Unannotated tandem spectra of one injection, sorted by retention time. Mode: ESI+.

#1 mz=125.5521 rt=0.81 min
m/z 84.959 476 | 88.953 227 | 89.962 1000 | 93.017 216 | 99.002 371 | 114.045 578 | 115.957 46 | 117.038 84 | 120.983 283.

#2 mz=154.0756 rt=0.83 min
m/z 100.992 36 | 105.039 48 | 113.964 35 | 118.089 31 | 124.999 36 | 125.056 47 | 131.003 48 | 134.057 50 | 136.106 103 | 140.108 9 | 141.048 46 | 142.035 50 | 142.985 63 | 144.027 49 | 149.013 29 | 149.988 63 | 151.033 113 | 154.076 1000.

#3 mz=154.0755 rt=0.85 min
m/z 96.032 52 | 100.931 37 | 105.039 160 | 117.089 44 | 125.004 62 | 126.049 57 | 133.015 179 | 133.980 73 | 134.059 157 | 134.996 57 | 142.988 135 | 144.027 79 | 145.069 77 | 151.033 32 | 154.075 1000.

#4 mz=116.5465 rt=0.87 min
m/z 96.027 410 | 105.037 1000 | 114.043 862 | 115.005 348.

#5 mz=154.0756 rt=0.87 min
m/z 87.028 160 | 96.035 53 | 96.997 45 | 105.038 150 | 106.033 42 | 114.046 133 | 115.006 28 | 116.980 81 | 125.002 96 | 125.054 219 | 133.025 46 | 133.050 82 | 133.980 48 | 134.057 53 | 134.987 62 | 135.096 48 | 136.105 53 | 154.077 1000.

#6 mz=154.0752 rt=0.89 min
m/z 96.033 63 | 96.047 43 | 105.039 205 | 106.992 83 | 111.044 50 | 114.043 209 | 115.004 39 | 125.008 96 | 125.055 263 | 133.978 103 | 134.061 69 | 135.102 45 | 136.090 54 | 137.081 17 | 142.059 22 | 146.063 78 | 151.031 50 | 154.075 1000.

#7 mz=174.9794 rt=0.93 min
m/z 97.007 43 | 105.039 48 | 116.966 71 | 118.087 40 | 125.057 43 | 129.985 51 | 130.043 41 | 140.960 36 | 144.962 53 | 154.076 193 | 155.076 54 | 156.942 63 | 156.965 137 | 158.008 75 | 158.973 37 | 174.983 1000.

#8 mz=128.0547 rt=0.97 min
m/z 87.028 158 | 105.040 598 | 106.040 202 | 108.955 108 | 113.995 32 | 114.046 1000 | 117.045 134 | 119.053 165.

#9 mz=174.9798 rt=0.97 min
m/z 98.953 45 | 102.061 47 | 124.978 76 | 126.969 44 | 133.012 37 | 134.974 77 | 138.964 254 | 140.961 39 | 151.027 50 | 154.012 33 | 154.077 72 | 155.045 12 | 156.960 78 | 157.119 60 | 158.971 48 | 174.983 1000.

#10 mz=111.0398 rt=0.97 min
m/z 79.024 88 | 85.520 91 | 89.510 315 | 90.526 1000 | 92.986 239 | 93.038 123 | 98.516 796 | 99.533 861 | 100.543 91 | 108.536 330.

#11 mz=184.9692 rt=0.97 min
m/z 114.963 145 | 126.043 489 | 130.909 189 | 131.973 154 | 133.983 322 | 134.978 202 | 135.976 202 | 142.985 221 | 152.949 140 | 160.974 528 | 162.005 432 | 163.961 228 | 166.987 230 | 170.052 211 | 172.966 254 | 179.989 184 | 182.107 248 | 184.971 1000.

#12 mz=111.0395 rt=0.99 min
m/z 74.976 261 | 88.020 599 | 97.027 1000 | 98.002 101 | 99.013 284 | 100.032 358 | 109.036 482.

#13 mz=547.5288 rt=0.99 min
m/z 173.048 210 | 189.046 200 | 229.919 310 | 237.966 198 | 247.930 212 | 248.911 198 | 251.913 276 | 371.875 230 | 394.901 216 | 396.275 176 | 396.330 202 | 448.939 232 | 452.818 178 | 460.104 200 | 461.300 202 | 479.483 256 | 527.010 268 | 547.527 1000.

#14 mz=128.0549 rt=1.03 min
m/z 80.994 144 | 87.025 171 | 96.034 240 | 99.004 296 | 105.039 1000 | 105.907 53 | 114.045 700 | 115.007 464 | 126.060 124.

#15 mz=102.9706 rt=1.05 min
m/z 79.015 150 | 84.960 1000 | 97.533 174 | 102.968 248.

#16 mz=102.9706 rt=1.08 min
m/z 78.952 120 | 79.018 653 | 84.960 1000 | 85.965 127 | 88.022 185 | 91.026 357 | 97.031 425 | 99.024 163 | 102.968 114.

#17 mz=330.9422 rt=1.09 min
m/z 203.914 273 | 233.896 204 | 270.908 200 | 276.907 618 | 279.932 193 | 287.043 224 | 290.907 298 | 292.898 251 | 294.916 562 | 295.190 198 | 309.882 209 | 312.928 695 | 313.927 313 | 314.869 207 | 320.143 267 | 320.903 213 | 323.889 196 | 330.938 1000.

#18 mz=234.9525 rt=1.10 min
m/z 112.992 57 | 151.025 54 | 180.925 49 | 185.907 74 | 191.058 147 | 199.933 119 | 203.934 51 | 205.021 55 | 207.033 59 | 207.053 113 | 216.940 253 | 218.955 75 | 219.054 178 | 219.105 55 | 223.949 74 | 226.953 76 | 230.929 75 | 234.951 1000.

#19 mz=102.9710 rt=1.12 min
m/z 79.016 475 | 84.962 1000 | 85.965 31 | 88.024 221 | 97.029 195.

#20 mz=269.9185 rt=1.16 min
m/z 99.987 74 | 182.933 226 | 191.944 163 | 193.945 36 | 195.925 163 | 198.935 306 | 212.922 259 | 216.939 694 | 221.925 521 | 234.910 236 | 234.955 1000 | 235.962 131 | 248.938 152 | 250.932 192 | 251.897 148 | 252.964 376 | 253.966 369 | 259.924 213.

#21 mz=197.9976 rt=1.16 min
m/z 127.032 81 | 163.078 493 | 163.880 81 | 164.803 81 | 174.969 701 | 184.857 81 | 192.996 543 | 198.000 1000.

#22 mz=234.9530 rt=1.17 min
m/z 148.991 37 | 173.052 48 | 181.152 33 | 181.921 30 | 189.044 52 | 191.057 84 | 191.945 32 | 192.024 35 | 192.946 29 | 198.929 88 | 200.920 28 | 200.947 89 | 207.034 64 | 207.055 90 | 209.071 33 | 216.947 127 | 219.060 98 | 234.952 1000.

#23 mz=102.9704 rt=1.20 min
m/z 79.020 270 | 79.088 45 | 84.961 1000 | 85.961 46 | 88.024 386 | 97.026 171 | 102.971 334.

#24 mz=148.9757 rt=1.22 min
m/z 84.959 1000 | 87.026 114 | 88.013 393 | 124.975 433 | 126.049 577 | 130.011 507 | 133.016 468 | 138.993 537 | 142.985 413 | 148.973 393.

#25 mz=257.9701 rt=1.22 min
m/z 180.032 707 | 212.920 770 | 215.068 675 | 218.978 651 | 237.067 1000 | 238.941 246 | 239.151 746 | 239.933 619 | 240.951 492 | 241.046 952.

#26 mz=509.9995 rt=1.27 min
m/z 233.973 397 | 267.970 426 | 314.313 417 | 357.344 479 | 384.808 355 | 407.397 376 | 431.844 550 | 438.814 430 | 439.536 401 | 439.893 421 | 445.136 483 | 451.491 797 | 473.910 393 | 474.836 517 | 475.324 471 | 480.188 351 | 481.568 380 | 507.493 1000.

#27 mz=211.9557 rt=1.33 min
m/z 133.977 661 | 138.832 69 | 145.956 365 | 154.957 281 | 156.993 391 | 162.007 646 | 163.964 839 | 164.906 66 | 176.096 606 | 176.983 325 | 194.898 212 | 194.943 288 | 195.122 456 | 195.976 281 | 200.946 1000 | 202.944 423 | 202.974 296 | 206.949 259.

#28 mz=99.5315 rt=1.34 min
m/z 79.018 148 | 87.002 174 | 88.024 1000 | 91.025 169 | 94.119 36 | 97.031 418.

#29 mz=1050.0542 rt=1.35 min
m/z 129.053 1000 | 130.057 55 | 130.156 63 | 348.973 44 | 630.694 63 | 685.700 101 | 809.181 43 | 865.082 47 | 867.639 39 | 1005.816 37 | 1005.884 42 | 1005.960 109 | 1006.944 35 | 1012.795 41.

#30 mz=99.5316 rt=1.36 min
m/z 79.016 186 | 80.998 327 | 88.025 1000 | 91.021 214 | 96.005 273.

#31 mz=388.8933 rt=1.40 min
m/z 295.889 392 | 298.842 364 | 298.920 339 | 299.082 449 | 299.896 346 | 300.043 378 | 315.367 350 | 316.857 367 | 326.373 396 | 332.859 752 | 345.894 375 | 352.875 364 | 354.892 530 | 361.840 360 | 367.870 449 | 370.884 456 | 373.903 360 | 388.896 1000.

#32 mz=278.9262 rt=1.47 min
m/z 164.026 317 | 194.905 417 | 195.905 284 | 203.916 1000 | 209.073 266 | 212.920 367 | 213.948 277 | 230.925 334 | 233.901 338 | 236.960 777 | 240.071 317 | 242.900 450 | 250.932 712 | 251.081 295 | 260.920 302 | 267.918 392 | 269.056 288 | 269.922 932.

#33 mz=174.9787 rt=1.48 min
m/z 84.957 77 | 106.993 55 | 108.144 9 | 113.964 49 | 125.001 54 | 134.980 80 | 135.000 77 | 138.964 117 | 156.963 173 | 156.983 54 | 158.010 104 | 163.971 55 | 174.981 1000.

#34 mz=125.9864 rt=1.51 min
m/z 78.988 614 | 84.958 1000 | 88.999 677 | 97.008 481 | 97.910 114 | 99.005 462 | 102.969 494 | 114.043 886 | 120.978 588.

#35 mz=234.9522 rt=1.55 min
m/z 129.060 29 | 180.943 35 | 181.034 57 | 182.919 40 | 183.938 41 | 188.967 40 | 189.001 37 | 198.927 114 | 205.939 62 | 207.055 77 | 211.952 64 | 212.920 40 | 215.131 37 | 216.941 116 | 217.943 37 | 218.934 25 | 219.058 52 | 234.952 1000.

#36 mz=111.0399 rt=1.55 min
m/z 79.018 312 | 88.024 1000 | 91.026 235 | 97.031 788 | 98.965 171 | 99.012 673 | 99.997 159 | 100.034 376 | 105.021 294 | 109.039 474.

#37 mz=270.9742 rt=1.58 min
m/z 194.905 150 | 198.899 114 | 198.927 117 | 203.912 160 | 216.938 138 | 218.895 155 | 221.930 141 | 224.887 163 | 230.935 129 | 234.952 1000 | 235.964 135 | 239.926 172 | 249.935 158 | 252.961 842 | 254.979 163 | 264.910 121 | 269.166 172 | 270.976 173.

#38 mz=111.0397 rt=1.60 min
m/z 87.003 533 | 88.022 1000 | 97.031 831 | 99.010 512 | 100.033 512 | 106.030 417.

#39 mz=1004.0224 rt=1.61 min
m/z 158.088 128 | 380.031 94 | 539.005 31 | 715.981 84 | 808.612 55 | 882.970 70 | 892.555 117 | 913.262 152 | 922.011 79 | 943.857 102 | 943.905 60 | 943.991 1000 | 944.133 78 | 945.006 387 | 945.979 60 | 946.448 62 | 1000.941 86.

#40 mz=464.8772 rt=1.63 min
m/z 314.856 461 | 316.859 211 | 319.932 165 | 332.862 279 | 333.862 170 | 352.859 170 | 374.825 401 | 378.421 180 | 392.798 189 | 392.826 161 | 428.852 253 | 429.861 156 | 430.371 178 | 430.851 164 | 446.866 680 | 448.864 161 | 461.872 167 | 464.872 1000.

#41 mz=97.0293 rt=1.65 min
m/z 87.005 1000.

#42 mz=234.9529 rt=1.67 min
m/z 189.043 129 | 191.054 53 | 195.907 91 | 198.928 62 | 203.917 63 | 209.060 53 | 216.934 47 | 217.945 44 | 221.974 59 | 226.933 34 | 234.952 1000.

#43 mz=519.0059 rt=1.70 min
m/z 320.923 181 | 321.932 231 | 339.993 141 | 343.821 128 | 396.309 167 | 430.846 120 | 434.769 156 | 447.857 202 | 454.837 154 | 458.176 117 | 461.808 175 | 471.808 197 | 485.844 202 | 498.488 318 | 507.499 1000 | 508.147 120 | 509.990 204 | 516.498 119.

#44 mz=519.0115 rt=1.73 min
m/z 247.939 202 | 259.945 279 | 304.896 237 | 349.913 183 | 380.939 192 | 392.831 205 | 447.928 223 | 452.901 181 | 454.830 223 | 470.150 322 | 474.821 279 | 491.310 186 | 498.499 936 | 499.221 226 | 504.465 383 | 507.492 1000 | 507.670 215 | 516.488 218.

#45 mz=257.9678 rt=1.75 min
m/z 133.080 54 | 133.132 74 | 139.057 98 | 151.092 55 | 198.930 46 | 234.945 34 | 238.950 55 | 239.149 1000 | 239.199 45 | 240.101 66 | 240.153 271 | 241.111 73 | 241.155 54 | 241.958 42 | 252.960 80 | 255.954 57 | 256.166 68.

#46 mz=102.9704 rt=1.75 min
m/z 79.017 115 | 84.960 1000 | 88.024 295 | 97.032 162 | 100.034 163 | 100.932 46 | 102.968 413.

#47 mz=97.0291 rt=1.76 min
m/z 78.997 1000.

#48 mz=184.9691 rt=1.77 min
m/z 84.960 256 | 106.964 274 | 124.973 667 | 133.981 958 | 135.977 337 | 142.988 807 | 143.994 316 | 148.979 393 | 160.971 519 | 161.977 216 | 162.009 579 | 163.964 1000 | 164.014 263 | 166.994 507 | 167.105 186 | 168.987 235 | 172.974 582 | 184.969 212.

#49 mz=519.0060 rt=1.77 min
m/z 150.086 331 | 368.846 358 | 369.787 496 | 384.838 327 | 392.814 400 | 414.767 415 | 416.386 369 | 420.806 396 | 422.852 308 | 443.143 381 | 451.331 335 | 493.802 292 | 495.806 438 | 498.499 584 | 498.989 573 | 507.500 1000 | 508.007 442 | 509.504 327.

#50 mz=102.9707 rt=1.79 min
m/z 84.960 1000 | 88.025 201 | 90.525 392 | 90.649 118 | 102.972 471.

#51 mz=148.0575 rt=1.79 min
m/z 84.958 178 | 127.075 238 | 131.073 185 | 135.971 189 | 139.053 1000 | 148.056 365.

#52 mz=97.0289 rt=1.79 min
m/z 78.998 1000.

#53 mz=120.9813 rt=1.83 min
m/z 84.959 1000 | 85.964 186 | 102.971 725 | 120.978 565.

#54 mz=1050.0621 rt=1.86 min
m/z 129.051 1000 | 130.061 98 | 342.884 92 | 642.678 101 | 677.988 104 | 728.616 40 | 737.591 112 | 902.504 60 | 940.241 65 | 944.016 58 | 944.980 62 | 982.624 95 | 1005.950 84 | 1008.006 52.

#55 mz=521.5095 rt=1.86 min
m/z 232.924 200 | 258.962 165 | 269.941 206 | 307.148 171 | 313.886 218 | 325.792 151 | 339.180 204 | 377.083 267 | 386.475 161 | 413.767 238 | 418.838 155 | 453.946 169 | 478.783 187 | 480.519 181 | 498.491 625 | 498.768 200 | 507.505 1000 | 507.995 238.

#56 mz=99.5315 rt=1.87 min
m/z 78.996 151 | 79.017 808 | 88.026 1000 | 97.031 606.

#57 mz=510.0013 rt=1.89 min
m/z 174.009 191 | 273.879 215 | 310.894 157 | 411.359 157 | 412.798 157 | 420.173 221 | 423.068 148 | 430.868 148 | 438.838 157 | 442.344 187 | 455.315 150 | 455.485 193 | 476.192 243 | 498.493 607 | 498.996 232 | 507.499 1000 | 507.749 185 | 508.007 200.

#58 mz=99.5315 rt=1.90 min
m/z 87.508 276 | 88.022 279 | 88.526 260 | 90.527 888 | 97.029 1000 | 99.532 429.

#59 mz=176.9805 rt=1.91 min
m/z 84.957 87 | 119.036 130 | 125.001 77 | 132.959 149 | 141.962 109 | 142.998 137 | 145.978 225 | 154.055 33 | 158.971 426 | 159.975 119 | 174.990 217 | 176.979 1000.

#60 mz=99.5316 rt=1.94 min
m/z 76.470 49 | 79.017 515 | 87.003 119 | 88.022 1000 | 91.526 312 | 93.654 95 | 99.531 214.

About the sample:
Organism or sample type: Homo sapiens
Instrument: maXis
Method: C18 reverse phase, ESI positive, maXis
Clinical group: healthy
Material: facial skin swab
Extract: ethanol-water 1:1
Project: Shiseido skin samples
